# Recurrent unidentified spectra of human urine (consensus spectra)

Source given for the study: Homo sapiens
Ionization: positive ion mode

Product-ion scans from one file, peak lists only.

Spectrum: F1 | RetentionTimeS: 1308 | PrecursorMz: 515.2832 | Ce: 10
idx, m/z, Abundance [%]
1, 77.874, 1
2, 100.069, 1
3, 116.151, 1
4, 123.057, 1
5, 173.078, 3
6, 178.227, 3
7, 206.207, 1
8, 214.877, 1
9, 270.261, 1
10, 304.233, 2
11, 318.920, 1
12, 338.366, 1
13, 339.251, 14
14, 404.889, 1
15, 429.849, 2
16, 435.218, 1
17, 479.037, 2
18, 493.961, 2
19, 515.283, 100
END

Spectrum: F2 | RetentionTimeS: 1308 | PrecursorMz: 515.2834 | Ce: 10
idx, m/z, Abundance [%]
1, 71.907, 1
2, 88.933, 1
3, 121.908, 1
4, 130.924, 1
5, 190.101, 1
6, 236.763, 1
7, 281.772, 1
8, 329.940, 1
9, 336.339, 1
10, 339.251, 12
11, 396.214, 1
12, 406.145, 1
13, 473.025, 1
14, 481.383, 1
15, 501.068, 1
16, 515.283, 100
END

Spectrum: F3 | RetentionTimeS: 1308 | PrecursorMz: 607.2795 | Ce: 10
idx, m/z, Abundance [%]
1, 52.901, 7
2, 66.939, 7
3, 92.981, 6
4, 113.935, 7
5, 150.022, 6
6, 168.176, 4
7, 178.229, 11
8, 203.795, 6
9, 210.814, 6
10, 252.233, 4
11, 295.301, 4
12, 401.409, 6
13, 449.258, 8
14, 548.604, 6
15, 607.281, 100
END

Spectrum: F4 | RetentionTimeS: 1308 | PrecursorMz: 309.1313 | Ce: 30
idx, m/z, Abundance [%]
1, 223.094, 1
2, 309.131, 100
END

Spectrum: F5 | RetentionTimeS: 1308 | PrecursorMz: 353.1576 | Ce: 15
idx, m/z, Abundance [%]
1, 353.157, 100
END

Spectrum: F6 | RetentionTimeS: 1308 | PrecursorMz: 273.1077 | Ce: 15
idx, m/z, Abundance [%]
1, 62.982, 19
2, 122.058, 1
3, 178.225, 1
4, 231.958, 1
5, 238.949, 1
6, 246.980, 1
7, 250.901, 1
8, 255.098, 1
9, 267.929, 1
10, 273.108, 100
END

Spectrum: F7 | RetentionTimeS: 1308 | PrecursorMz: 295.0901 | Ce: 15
idx, m/z, Abundance [%]
1, 80.948, 1
2, 249.000, 1
3, 271.847, 1
4, 277.216, 1
5, 295.089, 100
END

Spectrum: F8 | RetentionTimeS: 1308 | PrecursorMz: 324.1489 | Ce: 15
idx, m/z, Abundance [%]
1, 113.079, 3
2, 115.138, 3
3, 132.067, 3
4, 170.158, 2
5, 249.149, 2
6, 259.843, 3
7, 265.052, 5
8, 277.853, 3
9, 278.100, 4
10, 278.210, 3
11, 282.858, 3
12, 283.063, 19
13, 283.084, 3
14, 283.121, 15
15, 300.867, 4
16, 301.074, 4
17, 301.094, 4
18, 301.112, 3
19, 301.133, 100
20, 319.143, 38
21, 324.149, 6
END

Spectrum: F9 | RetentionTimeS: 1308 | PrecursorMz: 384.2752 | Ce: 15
idx, m/z, Abundance [%]
1, 88.972, 1
2, 141.962, 1
3, 240.952, 1
4, 262.855, 1
5, 303.069, 1
6, 325.203, 1
7, 337.353, 1
8, 339.169, 2
9, 343.121, 5
10, 343.154, 4
11, 344.093, 1
12, 349.321, 1
13, 357.294, 1
14, 361.105, 3
15, 361.167, 2
16, 361.834, 1
17, 384.275, 100
END

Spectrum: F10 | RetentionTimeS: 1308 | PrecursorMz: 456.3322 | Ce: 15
idx, m/z, Abundance [%]
1, 122.039, 4
2, 130.989, 4
3, 143.180, 4
4, 211.151, 3
5, 237.797, 2
6, 242.736, 4
7, 262.939, 3
8, 286.836, 4
9, 354.424, 5
10, 392.707, 3
11, 407.790, 2
12, 411.170, 12
13, 456.333, 100
END

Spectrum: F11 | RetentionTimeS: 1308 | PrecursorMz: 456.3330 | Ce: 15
idx, m/z, Abundance [%]
1, 53.901, 3
2, 71.070, 2
3, 83.893, 2
4, 92.083, 4
5, 113.901, 4
6, 295.885, 5
7, 318.379, 6
8, 411.169, 8
9, 412.027, 2
10, 415.103, 4
11, 422.790, 4
12, 433.120, 5
13, 448.193, 4
14, 456.333, 100
END

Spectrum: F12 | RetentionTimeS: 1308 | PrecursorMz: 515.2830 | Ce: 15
idx, m/z, Abundance [%]
1, 77.941, 3
2, 94.890, 3
3, 121.834, 3
4, 158.036, 3
5, 178.227, 7
6, 235.984, 3
7, 271.930, 3
8, 278.052, 3
9, 285.854, 3
10, 303.231, 3
11, 304.234, 3
12, 321.241, 3
13, 339.194, 5
14, 339.250, 87
15, 339.273, 3
16, 339.288, 5
17, 362.174, 2
18, 405.737, 3
19, 443.255, 3
20, 468.888, 3
21, 515.281, 100
END

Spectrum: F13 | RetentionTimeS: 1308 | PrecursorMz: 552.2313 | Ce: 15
idx, m/z, Abundance [%]
1, 71.911, 6
2, 84.987, 4
3, 115.995, 6
4, 120.133, 5
5, 276.978, 6
6, 347.763, 7
7, 358.282, 15
8, 396.927, 6
9, 402.683, 6
10, 454.263, 11
11, 472.273, 15
12, 480.019, 6
13, 501.604, 6
14, 511.204, 28
15, 529.214, 31
16, 530.495, 6
17, 552.231, 100
END

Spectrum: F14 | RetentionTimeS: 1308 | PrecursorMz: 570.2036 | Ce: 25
idx, m/z, Abundance [%]
1, 84.112, 3
2, 125.148, 4
3, 161.837, 3
4, 227.164, 8
5, 251.059, 5
6, 285.328, 4
7, 337.146, 4
8, 339.163, 5
9, 367.192, 4
10, 390.970, 3
11, 395.226, 5
12, 411.182, 20
13, 413.199, 100
14, 413.236, 8
15, 414.199, 5
16, 431.210, 20
17, 454.226, 5
18, 493.192, 5
19, 511.166, 5
20, 511.205, 6
21, 526.977, 3
22, 529.177, 24
23, 529.216, 7
24, 547.187, 5
25, 549.839, 3
END

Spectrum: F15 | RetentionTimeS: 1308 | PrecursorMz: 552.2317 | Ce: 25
idx, m/z, Abundance [%]
1, 51.011, 2
2, 77.969, 3
3, 108.904, 4
4, 161.133, 5
5, 166.019, 4
6, 209.927, 4
7, 226.824, 4
8, 227.884, 5
9, 232.830, 4
10, 308.084, 7
11, 341.849, 2
12, 359.186, 5
13, 381.713, 4
14, 395.226, 64
15, 411.221, 4
16, 413.237, 66
17, 414.198, 5
18, 424.744, 5
19, 431.249, 11
20, 436.252, 6
21, 449.261, 5
22, 493.195, 62
23, 506.100, 4
24, 511.204, 72
25, 529.216, 100
26, 534.222, 6
27, 552.233, 10
END

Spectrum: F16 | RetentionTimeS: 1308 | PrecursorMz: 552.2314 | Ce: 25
idx, m/z, Abundance [%]
1, 57.952, 4
2, 58.990, 4
3, 66.063, 7
4, 72.047, 7
5, 109.871, 5
6, 111.859, 6
7, 178.978, 4
8, 245.089, 8
9, 326.133, 6
10, 395.226, 25
11, 413.236, 38
12, 414.980, 7
13, 451.078, 7
14, 488.208, 8
15, 493.194, 100
16, 511.203, 88
17, 514.235, 5
18, 529.216, 89
19, 552.232, 19
END

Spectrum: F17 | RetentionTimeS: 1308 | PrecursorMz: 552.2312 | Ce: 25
idx, m/z, Abundance [%]
1, 54.055, 3
2, 121.120, 2
3, 129.954, 3
4, 308.082, 5
5, 344.212, 3
6, 358.283, 3
7, 395.226, 19
8, 413.237, 26
9, 428.728, 3
10, 431.247, 5
11, 436.254, 3
12, 458.030, 2
13, 488.029, 2
14, 493.194, 74
15, 511.205, 79
16, 529.215, 100
17, 534.219, 3
18, 547.225, 6
19, 552.230, 7
END

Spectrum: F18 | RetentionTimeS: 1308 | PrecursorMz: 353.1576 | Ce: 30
idx, m/z, Abundance [%]
1, 267.121, 1
2, 353.157, 100
END

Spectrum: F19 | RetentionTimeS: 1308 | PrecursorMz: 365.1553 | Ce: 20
idx, m/z, Abundance [%]
1, 80.948, 1
2, 97.134, 1
3, 103.039, 2
4, 140.046, 1
5, 165.978, 1
6, 169.821, 1
7, 191.126, 1
8, 214.918, 1
9, 232.928, 1
10, 235.132, 1
11, 239.073, 2
12, 253.822, 1
13, 265.053, 1
14, 273.217, 1
15, 283.063, 2
16, 286.795, 1
17, 304.141, 1
18, 329.247, 1
19, 342.799, 1
20, 347.180, 2
21, 365.157, 100
END

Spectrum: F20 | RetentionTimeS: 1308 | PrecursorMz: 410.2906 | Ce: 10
idx, m/z, Abundance [%]
1, 410.290, 100
END

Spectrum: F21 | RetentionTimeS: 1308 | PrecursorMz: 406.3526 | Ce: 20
idx, m/z, Abundance [%]
1, 80.948, 4
2, 144.865, 3
3, 229.812, 3
4, 232.928, 9
5, 234.218, 3
6, 239.218, 3
7, 251.018, 4
8, 324.102, 4
9, 365.165, 15
10, 377.392, 3
11, 383.174, 13
12, 406.353, 100
END

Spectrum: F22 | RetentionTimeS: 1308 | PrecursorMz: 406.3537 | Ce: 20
idx, m/z, Abundance [%]
1, 89.985, 1
2, 141.828, 1
3, 153.986, 2
4, 178.229, 3
5, 204.173, 1
6, 212.238, 3
7, 229.217, 2
8, 231.138, 3
9, 234.289, 1
10, 242.122, 2
11, 267.074, 1
12, 283.062, 2
13, 300.167, 1
14, 342.104, 1
15, 342.799, 1
16, 356.668, 1
17, 365.165, 4
18, 380.049, 1
19, 383.176, 2
20, 406.354, 100
END

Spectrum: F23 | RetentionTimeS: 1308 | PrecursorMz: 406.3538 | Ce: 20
idx, m/z, Abundance [%]
1, 64.052, 1
2, 95.936, 1
3, 108.926, 1
4, 113.025, 1
5, 119.850, 1
6, 134.072, 1
7, 199.850, 2
8, 212.238, 3
9, 309.280, 2
10, 347.424, 2
11, 365.164, 4
12, 383.030, 2
13, 383.174, 4
14, 388.260, 2
15, 406.353, 100
END

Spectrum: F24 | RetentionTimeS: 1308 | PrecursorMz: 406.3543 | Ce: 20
idx, m/z, Abundance [%]
1, 80.953, 2
2, 121.884, 2
3, 145.826, 2
4, 212.238, 2
5, 232.928, 4
6, 277.735, 2
7, 280.856, 2
8, 342.799, 3
9, 345.103, 2
10, 365.165, 3
11, 383.175, 3
12, 394.054, 2
13, 406.353, 100
END

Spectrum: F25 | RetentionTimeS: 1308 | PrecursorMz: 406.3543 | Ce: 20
idx, m/z, Abundance [%]
1, 56.085, 2
2, 57.917, 2
3, 81.089, 2
4, 174.125, 2
5, 227.913, 2
6, 231.163, 2
7, 232.928, 4
8, 341.801, 3
9, 342.800, 6
10, 342.877, 2
11, 365.166, 4
12, 383.175, 7
13, 406.353, 100
END

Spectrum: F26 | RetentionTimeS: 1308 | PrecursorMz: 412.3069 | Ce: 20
idx, m/z, Abundance [%]
1, 85.029, 5
2, 145.049, 2
3, 371.211, 60
4, 372.215, 1
5, 389.023, 2
6, 389.081, 1
7, 389.221, 43
8, 412.306, 100
END

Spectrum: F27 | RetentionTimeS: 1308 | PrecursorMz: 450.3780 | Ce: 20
idx, m/z, Abundance [%]
1, 62.962, 2
2, 89.941, 4
3, 136.124, 3
4, 157.100, 4
5, 197.933, 3
6, 209.140, 4
7, 222.245, 3
8, 249.780, 2
9, 361.803, 4
10, 409.190, 5
11, 427.200, 4
12, 432.245, 4
13, 450.379, 100
END

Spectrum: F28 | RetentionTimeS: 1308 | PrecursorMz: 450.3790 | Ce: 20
idx, m/z, Abundance [%]
1, 115.150, 2
2, 144.984, 1
3, 168.107, 2
4, 204.031, 2
5, 212.237, 3
6, 238.844, 2
7, 252.057, 2
8, 275.102, 3
9, 285.207, 1
10, 290.353, 2
11, 309.841, 2
12, 347.428, 2
13, 414.301, 2
14, 450.380, 100
END

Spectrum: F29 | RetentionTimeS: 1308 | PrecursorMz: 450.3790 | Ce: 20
idx, m/z, Abundance [%]
1, 65.944, 1
2, 102.010, 1
3, 133.898, 1
4, 135.920, 1
5, 207.059, 2
6, 208.895, 1
7, 219.869, 1
8, 247.015, 1
9, 275.102, 2
10, 329.305, 1
11, 347.658, 1
12, 375.063, 2
13, 409.167, 2
14, 414.300, 2
15, 427.200, 2
16, 448.690, 1
17, 450.379, 100
END

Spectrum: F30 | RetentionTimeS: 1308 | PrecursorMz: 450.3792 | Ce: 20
idx, m/z, Abundance [%]
1, 53.054, 1
2, 64.914, 2
3, 80.948, 2
4, 168.913, 2
5, 187.067, 1
6, 212.237, 3
7, 261.736, 2
8, 274.319, 2
9, 358.706, 2
10, 359.392, 2
11, 383.071, 2
12, 409.163, 3
13, 409.191, 2
14, 412.163, 3
15, 414.302, 4
16, 450.379, 100
END
